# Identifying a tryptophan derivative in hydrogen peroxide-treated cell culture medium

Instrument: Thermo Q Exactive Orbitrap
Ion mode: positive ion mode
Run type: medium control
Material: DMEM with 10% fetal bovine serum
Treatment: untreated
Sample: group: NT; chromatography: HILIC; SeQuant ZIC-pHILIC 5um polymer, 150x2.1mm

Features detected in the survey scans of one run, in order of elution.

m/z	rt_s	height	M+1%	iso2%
95.061	10	3.2e5	-	-
310.258	10	2.5e5	15	-
90.056	10	2.1e5	-	-
125.071	10	1.6e5	-	-
96.045	10	1.5e5	-	-
111.056	10	1.3e5	-	-
140.107	10	9.1e4	-	-
113.108	10	9.0e4	-	-
88.113	10	8.6e4	-	-
610.183	10	8.5e4	45	33
130.086	10	8.0e4	-	-
230.138	10	6.8e4	-	-
158.096	10	6.3e4	-	-
282.190	10	6.1e4	-	-
168.138	10	5.0e4	-	-
251.184	10	4.8e4	-	-
104.107	10	4.1e4	-	-
180.044	10	3.9e4	-	-
116.107	10	3.9e4	-	-
84.081	10	3.8e4	-	-
118.123	10	3.8e4	-	-
129.066	10	3.8e4	-	-
134.071	10	3.0e4	-	-
152.107	10	2.7e4	-	-
234.184	10	2.7e4	-	-
101.116	10	2.6e4	-	-
125.107	10	2.6e4	-	-
130.159	12	2.7e5	6	-
151.096	12	1.1e5	-	-
116.071	12	6.8e4	-	-
218.153	12	4.7e4	-	-
193.143	12	4.4e4	-	-
230.174	12	4.3e4	-	-
107.967	12	3.3e4	-	-
103.076	12	3.2e4	-	-
195.137	12	3.0e4	-	-
252.180	12	2.8e4	-	-
146.081	12	2.8e4	-	-
74.086	14	6.8e4	-	-
181.122	14	4.5e4	-	-
213.148	14	4.3e4	-	-
168.123	14	3.5e4	-	-
97.040	14	3.2e4	-	-
199.132	14	3.2e4	-	-
83.075	14	2.7e4	-	-
202.143	15	2.5e5	7	-
185.117	15	9.7e4	-	-
216.159	15	5.2e4	-	-
76.040	15	3.2e4	-	-
213.159	15	3.1e4	-	-
123.055	16	2.3e5	-	-
167.106	16	2.0e5	7	-
188.127	16	4.4e4	-	-
153.091	16	4.0e4	-	-
112.076	16	3.1e4	-	-
186.185	16	2.9e4	-	-
126.077	16	2.9e4	-	-
107.086	16	2.6e4	-	-
102.092	18	2.7e5	-	-
536.164	18	1.1e5	45	24
228.231	18	6.7e4	-	-
74.109	18	5.0e4	-	-
95.086	18	4.3e4	-	-
117.102	18	3.4e4	-	-
185.153	18	3.2e4	-	-
109.102	18	3.0e4	-	-
320.242	18	2.9e4	-	-
111.081	18	2.8e4	-	-
86.061	19	9.3e4	-	-
97.065	21	4.8e4	-	-
171.102	21	3.4e4	-	-
171.101	22	2.7e4	-	-
163.133	23	2.4e5	-	-
102.055	23	9.5e4	-	-
299.109	23	4.3e4	-	-
199.169	23	4.2e4	-	-
127.073	23	3.7e4	-	-
180.159	23	3.3e4	-	-
78.956	23	3.2e4	-	-
329.004	23	2.9e4	-	-
327.007	23	2.8e4	-	-
141.091	23	2.6e4	-	-
405.198	25	3.5e4	-	-
202.179	25	2.7e4	-	-
74.085	26	4.8e4	-	-
98.061	31	3.9e4	-	-
85.040	31	3.7e4	-	-
84.045	31	2.7e4	-	-
261.120	35	3.4e4	-	-
193.094	37	7.5e4	-	-
139.050	37	6.2e4	-	-
212.150	37	3.8e4	-	-
235.912	42	4.0e4	-	-
212.038	42	3.6e4	-	-
234.917	42	3.0e4	-	-
99.056	47	2.6e5	-	-
212.039	63	4.1e4	-	-
212.032	66	2.6e4	-	-
87.056	75	2.2e5	-	-
113.071	75	1.9e5	-	-
85.077	75	1.7e5	-	-
117.066	75	1.5e5	-	-
128.082	75	1.5e5	-	-
103.087	75	1.3e5	-	-
75.056	75	1.3e5	-	-
102.067	75	9.4e4	-	-
89.071	75	8.7e4	-	-
100.051	75	7.7e4	-	-
167.092	75	6.4e4	-	-
145.097	75	5.8e4	-	-
155.092	75	5.8e4	-	-
115.087	75	5.6e4	-	-
141.077	75	5.4e4	-	-
156.076	75	5.2e4	-	-
170.092	75	5.1e4	-	-
116.082	75	4.9e4	-	-
100.040	75	3.8e4	-	-
131.081	75	3.5e4	-	-
153.077	75	3.3e4	-	-
144.076	75	2.8e4	-	-
74.109	76	3.1e4	-	-
97.076	78	3.5e5	-	-
137.082	78	3.5e5	-	-
110.072	78	3.5e5	-	-
124.087	78	3.4e5	3	-
139.018	78	2.1e5	-	-
136.087	78	1.8e5	-	-
123.040	78	1.2e5	-	-
151.097	78	1.2e5	-	-
152.082	78	1.0e5	-	-
154.097	78	9.6e4	-	-
123.067	78	9.2e4	-	-
179.092	78	9.0e4	-	-
166.097	78	8.8e4	-	-
127.087	78	8.6e4	-	-
163.097	78	8.3e4	-	-
149.082	78	8.2e4	-	-
138.066	78	7.8e4	-	-
162.984	78	6.3e4	-	-
164.093	78	6.3e4	-	-
109.076	78	6.2e4	-	-
97.992	78	6.1e4	-	-
139.098	78	6.0e4	-	-
193.108	78	5.2e4	-	-
108.056	78	4.9e4	-	-
175.097	78	4.6e4	-	-
181.108	78	4.6e4	-	-
138.102	78	4.3e4	-	-
148.087	78	4.2e4	-	-
177.113	78	3.6e4	-	-
139.086	78	3.6e4	-	-
99.067	78	3.5e4	-	-
191.092	78	3.5e4	-	-
164.981	78	3.3e4	-	-
150.102	78	3.0e4	-	-
168.113	78	3.0e4	-	-
178.108	78	3.0e4	-	-
205.108	78	2.9e4	-	-
168.069	78	2.9e4	-	-
203.222	78	2.9e4	-	-
176.092	78	2.8e4	-	-
126.103	78	2.8e4	-	-
165.113	78	2.7e4	-	-
202.108	78	2.6e4	-	-
182.092	78	2.6e4	-	-
662.499	80	4.0e4	-	-
212.038	83	4.3e4	-	-
144.927	84	8.8e4	-	-
168.946	91	4.2e4	-	-
212.152	94	3.6e4	-	-
74.109	97	2.6e4	-	-
292.074	104	3.4e4	-	-
74.085	114	2.9e4	-	-
256.107	114	2.7e4	-	-
212.038	115	4.2e4	-	-
145.985	116	5.4e4	-	-
233.914	118	4.4e4	-	-
256.058	119	4.7e4	-	-
130.966	119	4.2e4	-	-
295.209	120	2.6e4	-	-
241.154	123	3.9e4	-	-
400.886	124	4.9e4	-	-
277.179	124	4.1e4	-	-
322.909	124	2.9e4	-	-
396.915	131	2.7e4	-	-
164.067	141	8.9e4	9	-
250.050	142	1.1e5	-	-
212.037	143	7.1e4	-	-
172.116	143	6.7e4	-	-
214.090	145	3.6e5	5	-
212.150	145	9.1e4	-	-
194.084	146	8.7e4	-	-
838.558	147	2.1e5	54	-
766.557	147	1.7e5	31	-
884.542	147	1.3e5	56	-
577.518	147	8.9e4	54	-
812.542	147	7.7e4	55	-
313.175	147	3.9e4	-	-
386.276	147	3.7e4	-	-
339.288	148	2.0e5	26	-
212.039	148	9.1e4	-	-
212.152	148	6.0e4	-	-
387.288	148	4.3e4	-	-
383.216	149	6.3e4	-	-
586.540	149	4.1e4	-	-
599.502	149	4.1e4	-	-
90.832	149	3.9e4	-	-
648.628	151	2.5e5	47	-
369.351	151	1.8e5	-	-
612.555	151	1.6e5	53	-
902.573	151	1.5e5	48	-
620.596	151	1.0e5	-	-
610.539	151	9.9e4	-	-
778.573	151	8.7e4	-	-
363.183	151	7.3e4	-	-
662.571	151	6.8e4	-	-
190.107	151	6.5e4	-	-
625.518	151	6.1e4	-	-
412.304	151	5.8e4	-	-
277.127	151	5.8e4	-	-
466.227	151	4.4e4	-	-
672.592	151	4.1e4	-	-
813.683	153	2.6e5	56	-
752.558	153	2.6e5	-	-
448.217	153	2.1e5	-	-
751.545	153	1.8e5	-	-
627.533	153	1.7e5	40	-
646.612	153	1.6e5	47	-
540.425	153	1.6e5	-	-
532.354	153	1.6e5	-	-
776.231	153	1.5e5	77	60
566.550	153	1.5e5	42	-
762.526	153	1.4e5	-	-
638.307	153	1.4e5	-	-
769.555	153	1.4e5	-	-
362.985	153	1.4e5	-	-
638.571	153	1.2e5	-	-
644.560	153	1.2e5	46	-
646.576	153	1.0e5	62	-
510.487	153	1.0e5	-	-
876.558	153	1.0e5	-	-
568.456	153	1.0e5	-	-
568.492	153	9.9e4	-	-
584.523	153	9.3e4	-	-
722.510	153	8.6e4	-	-
823.638	153	8.4e4	-	-
376.312	153	8.0e4	-	-
760.201	153	7.8e4	-	-
534.253	153	7.8e4	-	-
483.646	153	7.6e4	-	-
814.558	153	7.4e4	-	-
842.661	153	7.2e4	-	-
313.273	153	5.8e4	-	-
68.800	153	5.6e4	-	-
775.545	153	5.1e4	-	-
663.452	154	2.4e5	51	-
389.253	154	1.8e5	-	-
748.526	154	1.8e5	65	-
682.362	154	1.7e5	-	-
540.461	154	1.5e5	-	-
536.502	154	1.1e5	-	-
363.236	154	1.0e5	-	-
796.582	154	9.4e4	-	-
400.243	154	8.0e4	-	-
801.654	154	7.3e4	-	-
638.336	156	2.2e5	36	-
362.297	156	1.6e5	56	-
496.377	156	1.6e5	-	-
351.242	156	1.3e5	-	-
419.314	156	1.2e5	-	-
487.296	156	1.2e5	-	-
756.588	156	9.9e4	-	-
660.555	156	5.7e4	-	-
744.554	158	3.7e5	55	-
720.553	158	3.5e5	48	-
794.625	158	3.3e5	44	-
702.212	158	2.8e5	55	33
820.619	158	2.6e5	63	-
294.860	158	2.5e5	43	-
520.368	158	2.2e5	44	-
775.640	158	2.0e5	-	-
465.440	158	1.9e5	-	-
628.194	158	1.9e5	45	-
441.787	158	1.9e5	78	-
429.372	158	1.6e5	-	-
402.335	158	1.5e5	-	-
764.558	158	1.5e5	-	-
754.573	158	1.4e5	-	-
393.296	158	1.3e5	-	-
753.561	158	1.3e5	-	-
766.536	158	1.2e5	52	-
780.587	158	1.2e5	-	-
740.521	158	1.1e5	-	-
398.304	158	1.0e5	-	-
780.632	158	9.7e4	-	-
447.346	158	9.5e4	-	-
369.299	158	9.3e4	-	-
774.542	158	8.5e4	-	-
187.126	158	8.3e4	-	-
816.588	158	8.0e4	-	-
798.598	158	7.7e4	-	-
750.542	160	3.6e5	-	-
820.641	160	3.5e5	49	39
452.321	160	3.4e5	-	-
690.542	160	3.2e5	51	-
409.378	160	3.0e5	-	-
477.295	160	2.8e5	-	-
818.604	160	2.7e5	61	-
768.554	160	2.6e5	-	-
94.920	160	2.6e5	-	-
754.537	160	2.5e5	50	-
489.226	160	2.3e5	42	-
111.044	160	2.2e5	-	-
692.522	160	2.0e5	-	-
241.179	160	2.0e5	-	-
730.573	160	1.6e5	57	-
800.615	160	1.6e5	50	-
340.356	160	1.4e5	-	-
468.440	160	1.4e5	-	-
728.558	160	1.4e5	-	-
420.331	160	1.4e5	-	-
790.573	160	1.3e5	-	-
728.521	160	1.3e5	-	-
804.551	160	1.3e5	-	-
554.175	160	1.2e5	-	-
726.543	160	1.1e5	-	-
800.651	160	1.1e5	-	-
770.567	160	1.0e5	-	-
399.357	160	1.0e5	-	-
436.341	160	1.0e5	-	-
94.921	160	1.0e5	-	-
371.100	160	9.4e4	-	-
740.557	160	9.2e4	-	-
474.378	160	7.8e4	-	-
690.505	160	7.4e4	-	-
776.557	160	7.4e4	-	-
860.614	160	7.1e4	-	-
92.953	160	6.5e4	-	-
371.185	162	3.6e5	25	-
397.378	162	3.6e5	30	-
362.180	162	3.6e5	-	-
388.478	162	2.7e5	-	-
209.153	162	2.6e5	-	-
388.201	162	2.6e5	-	-
505.339	162	2.1e5	-	-
811.666	162	1.8e5	61	-
451.388	162	1.7e5	-	-
352.356	162	1.6e5	-	-
83.050	162	1.4e5	-	-
387.309	162	1.3e5	-	-
785.652	162	1.3e5	-	-
338.228	162	1.3e5	-	-
389.110	162	1.2e5	-	-
758.648	162	1.1e5	-	-
355.382	162	1.0e5	-	-
664.526	162	9.4e4	-	-
444.404	162	9.0e4	-	-
424.341	162	8.9e4	-	-
794.567	162	7.0e4	-	-
512.415	162	6.6e4	-	-
449.264	164	3.7e5	37	-
763.592	164	3.3e5	-	-
384.771	164	3.1e5	69	-
440.409	164	2.7e5	-	-
420.310	164	2.5e5	-	-
399.250	164	2.0e5	-	-
422.325	164	1.9e5	-	-
792.610	164	1.6e5	-	-
676.489	164	1.6e5	-	-
404.336	164	1.5e5	-	-
184.073	164	1.5e5	-	-
386.325	164	1.5e5	-	-
384.252	164	1.5e5	-	-
702.542	164	1.5e5	-	-
174.168	164	1.5e5	-	-
766.594	164	1.3e5	-	-
714.542	164	1.3e5	-	-
173.132	164	1.2e5	-	-
778.537	164	1.2e5	64	-
346.273	164	1.1e5	-	-
550.232	164	1.1e5	-	-
341.315	164	1.1e5	-	-
336.310	164	1.0e5	-	-
482.404	164	1.0e5	-	-
446.315	164	1.0e5	-	-
88.562	164	9.6e4	-	-
343.295	164	9.1e4	-	-
675.674	164	9.0e4	-	-
163.148	164	7.5e4	-	-
701.558	166	3.7e5	45	-
320.257	166	3.6e5	23	-
405.289	166	3.6e5	-	-
298.310	166	3.5e5	-	-
466.174	166	3.3e5	-	-
279.158	166	3.0e5	-	-
379.283	166	2.8e5	-	-
256.850	166	2.6e5	45	-
307.189	166	2.5e5	-	-
371.441	166	2.5e5	-	-
327.271	166	2.3e5	-	-
